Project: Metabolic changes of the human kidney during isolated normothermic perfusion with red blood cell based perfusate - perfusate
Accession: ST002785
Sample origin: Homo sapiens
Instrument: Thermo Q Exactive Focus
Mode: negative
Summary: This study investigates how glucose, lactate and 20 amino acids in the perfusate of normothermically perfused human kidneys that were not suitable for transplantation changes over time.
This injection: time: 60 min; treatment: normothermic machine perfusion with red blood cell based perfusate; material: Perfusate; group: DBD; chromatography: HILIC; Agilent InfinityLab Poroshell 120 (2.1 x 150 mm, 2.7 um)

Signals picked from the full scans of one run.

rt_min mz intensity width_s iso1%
12.58 346.018 3.6e5 14 28
12.60 263.012 7.1e6 19 -
12.60 345.015 3.6e6 17 -
12.60 382.926 2.1e6 19 -
12.60 428.102 1.4e6 32 -
12.60 410.987 1.3e6 17 -
12.60 524.950 7.6e5 15 -
12.60 450.979 3.4e5 15 -
12.60 143.021 2.9e6 27 -
12.60 328.984 2.1e6 18 -
12.60 286.973 9.8e5 22 -
12.60 182.012 6.9e5 23 -
12.61 361.947 4.3e5 17 39
12.61 246.981 4.5e6 23 6
12.61 450.084 7.8e5 25 -
12.61 117.928 6.5e5 14 -
12.61 224.999 4.0e5 24 -
12.62 181.009 1.5e7 26 -
12.62 141.060 8.3e5 1 -
12.62 352.945 3.8e5 19 -
12.63 142.996 2.2e6 32 -
12.64 140.973 8.5e5 2 -
12.64 141.063 6.9e5 2 -
12.65 141.061 8.0e5 5 -
12.66 258.913 1.0e6 31 -
12.66 218.920 4.1e5 37 -
12.66 258.986 3.6e5 28 -
12.67 140.971 6.7e5 3 -
12.67 302.902 3.4e5 30 -
12.68 141.059 2.7e5 2 -
12.68 78.958 4.2e5 12 -
12.70 140.971 7.2e5 7 -
12.71 146.966 9.8e5 29 -
12.71 78.958 3.8e5 5 -
12.72 144.975 3.9e5 44 -
12.73 204.970 1.6e6 28 -
12.75 162.960 4.3e5 27 -
12.75 270.942 4.3e5 26 -
12.76 78.958 4.0e5 5 -
12.77 82.030 5.1e5 13 -
12.77 368.081 1.2e6 39 -
12.77 236.931 6.6e5 36 -
12.78 78.958 4.0e5 8 -
12.79 176.983 9.3e5 39 -
12.85 141.062 3.4e5 3 -
12.86 140.972 3.7e5 10 -
12.87 78.958 3.5e5 17 -
12.88 100.985 9.7e5 46 -
12.90 146.045 6.1e5 30 -
12.91 147.029 3.4e5 16 -
12.91 141.061 3.3e5 5 -
12.93 357.103 6.1e5 12 17
12.95 175.060 7.7e5 15 -
12.95 165.019 2.1e6 36 -
12.96 315.041 3.5e5 10 -
12.97 121.029 4.2e5 36 -
12.99 288.072 1.7e6 10 12
12.99 192.023 3.1e5 21 -
13.00 291.083 2.0e6 9 10
13.01 191.019 4.8e6 24 -
13.04 174.894 3.0e5 6 -
13.08 175.017 2.8e5 8 -
13.15 78.958 3.1e5 3 -
13.21 78.958 3.1e5 2 -
13.25 78.958 3.0e5 9 -
13.31 121.031 4.7e5 42 -
13.36 78.958 3.0e5 2 -
13.38 350.920 8.2e6 150 -
13.41 78.958 2.9e5 4 -
13.49 78.958 3.2e5 4 -
13.50 462.042 1.0e6 310 -
13.53 526.884 2.9e5 141 -
13.65 78.958 2.8e5 6 -
14.06 121.031 5.0e5 50 -
15.70 392.876 3.7e5 323 -
16.02 184.136 1.2e6 26 -
16.11 120.038 9.8e5 500 -
16.17 274.882 4.7e6 355 -
16.18 119.035 2.0e7 818 -
16.37 145.098 1.1e6 41 -
16.46 275.881 4.7e5 354 -
17.04 173.009 8.4e5 388 -
17.34 92.034 2.7e5 143 -
18.53 227.005 1.2e6 357 -
18.53 112.985 6.4e5 545 -
18.53 155.001 8.6e6 615 2
18.53 121.031 6.1e5 391 3
18.60 216.853 5.3e5 102 -
18.68 352.858 3.8e5 56 -
18.73 166.983 2.2e6 424 -
18.78 156.001 4.5e5 532 -
18.80 343.994 2.9e5 61 -
18.84 330.911 7.1e5 56 -
18.86 234.923 2.3e6 64 -
18.89 252.934 2.1e6 66 -
18.89 312.900 3.8e5 54 -
18.97 346.099 1.1e7 476 14
18.98 156.998 3.1e5 504 -
18.98 73.029 8.3e5 904 -
19.03 284.919 3.7e5 90 -
